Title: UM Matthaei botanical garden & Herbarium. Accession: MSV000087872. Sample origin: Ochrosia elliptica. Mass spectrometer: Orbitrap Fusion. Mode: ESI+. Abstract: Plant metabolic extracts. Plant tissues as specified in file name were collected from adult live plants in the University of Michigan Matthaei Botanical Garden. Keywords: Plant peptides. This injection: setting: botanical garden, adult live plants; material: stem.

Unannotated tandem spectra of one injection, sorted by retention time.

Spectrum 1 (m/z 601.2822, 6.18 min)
Vs, over 50%: 277.133, 325.154
S, 15 to 50%: 290.140, 307.144, 337.117
M, 4 to 15%: 93.010, 153.007, 225.892, 289.131, 293.163, 337.079, 337.286, 488.923, 580.601

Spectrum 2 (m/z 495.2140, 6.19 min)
Vs, over 50%: 495.212
S, 15 to 50%: 451.186
M, 4 to 15%: 234.076, 363.134, 379.129, 389.113, 395.162, 407.123
W, up to 4%: 284.080, 322.126, 328.817, 335.137, 363.096, 368.431, 393.145, 421.139, 435.188, 439.149, 462.139, 463.185

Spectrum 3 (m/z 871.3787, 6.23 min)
Vs, over 50%: 871.376
S, 15 to 50%: 411.190, 423.193
M, 4 to 15%: 201.775, 226.108, 260.223, 337.082, 337.117, 441.334
W, up to 4%: 146.126, 229.081

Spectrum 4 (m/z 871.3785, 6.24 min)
Vs, over 50%: 423.192, 871.374
S, 15 to 50%: 411.190
M, 4 to 15%: 152.033, 226.108, 367.137, 475.362, 573.777, 840.153
W, up to 4%: 195.871

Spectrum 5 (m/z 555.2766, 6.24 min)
Vs, over 50%: 277.133
S, 15 to 50%: 221.120, 279.149
M, 4 to 15%: 262.146, 337.091, 337.126
W, up to 4%: 156.081

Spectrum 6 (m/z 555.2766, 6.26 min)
Vs, over 50%: 277.133
S, 15 to 50%: 221.120, 279.149
M, 4 to 15%: 89.125, 463.862, 511.041, 555.270

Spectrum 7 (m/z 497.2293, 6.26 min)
Vs, over 50%: 497.229
S, 15 to 50%: 391.128
M, 4 to 15%: 337.077, 337.113, 379.130, 409.140, 423.153, 453.204
W, up to 4%: 58.905, 67.079, 75.984, 150.996, 274.721, 337.169, 448.220

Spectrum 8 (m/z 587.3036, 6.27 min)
Vs, over 50%: 249.138, 339.170
M, 4 to 15%: 224.107, 279.149, 309.162, 587.307

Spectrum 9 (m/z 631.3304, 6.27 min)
Vs, over 50%: 279.149, 353.185
S, 15 to 50%: 224.107
M, 4 to 15%: 250.122, 268.134
W, up to 4%: 337.097, 353.141

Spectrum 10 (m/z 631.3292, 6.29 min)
Vs, over 50%: 279.149, 353.185
S, 15 to 50%: 224.108
M, 4 to 15%: 250.122, 335.173
W, up to 4%: 166.813, 194.885, 268.134, 293.165

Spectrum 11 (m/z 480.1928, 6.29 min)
Vs, over 50%: 277.133
S, 15 to 50%: 204.065
M, 4 to 15%: 277.215, 295.226, 480.191

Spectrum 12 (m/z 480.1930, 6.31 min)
Vs, over 50%: 277.133
S, 15 to 50%: 204.065, 277.216, 295.226
M, 4 to 15%: 313.237, 480.193
W, up to 4%: 193.910, 209.213, 291.160, 430.817

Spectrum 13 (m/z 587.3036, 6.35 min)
Vs, over 50%: 279.149, 309.159
S, 15 to 50%: 194.096
M, 4 to 15%: 247.124
W, up to 4%: 277.134

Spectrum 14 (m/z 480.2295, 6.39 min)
Vs, over 50%: 279.149
S, 15 to 50%: 202.086, 480.229
M, 4 to 15%: 277.215

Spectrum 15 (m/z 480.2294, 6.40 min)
Vs, over 50%: 279.149
S, 15 to 50%: 202.086, 480.227

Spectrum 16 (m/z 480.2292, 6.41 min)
Vs, over 50%: 279.149
S, 15 to 50%: 202.086, 480.229
M, 4 to 15%: 277.134, 337.081, 337.119, 448.136
W, up to 4%: 294.180, 312.819

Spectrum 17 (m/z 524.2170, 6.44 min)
Vs, over 50%: 447.131
S, 15 to 50%: 465.141, 479.157
M, 4 to 15%: 218.081, 220.097, 242.058, 327.134, 337.109, 371.160, 429.116, 461.147
W, up to 4%: 337.073, 337.168

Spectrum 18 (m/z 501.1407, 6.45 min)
Vs, over 50%: 465.161, 501.139
M, 4 to 15%: 118.838, 143.132, 197.071, 337.020, 337.060
W, up to 4%: 92.103

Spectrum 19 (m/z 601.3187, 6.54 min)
Vs, over 50%: 279.149, 323.175
M, 4 to 15%: 162.091, 278.154, 308.150, 337.145

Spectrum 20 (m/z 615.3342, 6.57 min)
Vs, over 50%: 279.149, 337.191
S, 15 to 50%: 278.154
M, 4 to 15%: 176.108, 295.180, 322.169
W, up to 4%: 60.005, 134.097, 168.067, 364.445

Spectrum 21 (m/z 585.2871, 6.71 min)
Vs, over 50%: 277.133, 309.159
S, 15 to 50%: 251.130
M, 4 to 15%: 90.959, 122.835, 123.051, 184.081, 291.149, 292.156, 337.173, 476.466
W, up to 4%: 60.010

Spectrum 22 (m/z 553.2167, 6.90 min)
Vs, over 50%: 553.214
S, 15 to 50%: 521.188
M, 4 to 15%: 102.913, 131.086, 175.965, 271.105, 273.073, 337.141, 337.178, 447.114, 465.127, 539.487

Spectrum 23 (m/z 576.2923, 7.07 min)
Vs, over 50%: 220.097, 379.129, 397.139, 425.133, 457.160
S, 15 to 50%: 192.065, 192.101, 218.081, 429.164
M, 4 to 15%: 95.085, 178.050, 190.050, 206.045, 238.071, 268.329, 337.129, 337.164, 407.123, 537.014, 554.816
W, up to 4%: 316.042, 375.051

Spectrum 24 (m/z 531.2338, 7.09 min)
Vs, over 50%: 220.097
S, 15 to 50%: 192.065, 192.102, 206.045, 218.081, 379.128, 397.139, 425.133, 457.160
M, 4 to 15%: 190.050, 238.071, 407.124, 429.164
W, up to 4%: 178.050, 351.135

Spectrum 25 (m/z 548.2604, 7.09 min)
Vs, over 50%: 220.097, 379.128, 397.138, 425.133, 457.161
S, 15 to 50%: 192.065, 192.102, 206.045, 218.081, 407.123, 429.166
M, 4 to 15%: 68.941, 90.010, 238.071, 337.163, 357.754

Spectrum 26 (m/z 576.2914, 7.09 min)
Vs, over 50%: 220.097, 397.139, 425.134, 457.160
S, 15 to 50%: 192.102, 218.081, 379.129, 429.165
M, 4 to 15%: 192.065, 206.045, 238.071, 407.123
W, up to 4%: 190.050, 351.134, 439.151

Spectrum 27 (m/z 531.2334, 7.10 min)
Vs, over 50%: 220.097, 379.129
S, 15 to 50%: 192.065, 192.101, 206.045, 218.081, 397.140, 425.134, 457.159
M, 4 to 15%: 178.050, 188.070, 190.050, 192.086, 238.071, 351.134, 407.125, 429.167, 476.859
W, up to 4%: 127.082, 257.893, 450.218, 499.398

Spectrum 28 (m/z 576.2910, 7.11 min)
Vs, over 50%: 220.097, 379.128, 397.139, 425.133, 457.160
S, 15 to 50%: 192.065, 192.101, 218.081, 429.166
M, 4 to 15%: 99.058, 134.138, 177.005, 177.922, 178.051, 206.045, 218.063, 238.072, 302.988, 339.200, 347.672, 407.123

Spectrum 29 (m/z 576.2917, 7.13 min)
Vs, over 50%: 220.097, 379.129, 397.139, 429.165, 457.160
S, 15 to 50%: 192.065, 192.101, 218.081, 425.133
M, 4 to 15%: 178.051, 190.050, 206.045, 224.092, 238.071, 337.160, 407.126, 475.173
W, up to 4%: 156.892, 178.818, 337.125

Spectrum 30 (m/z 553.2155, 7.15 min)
Vs, over 50%: 553.215
S, 15 to 50%: 477.162
M, 4 to 15%: 447.115, 509.187
W, up to 4%: 76.006, 139.878, 198.161, 347.650, 421.101, 453.155, 455.112, 514.657
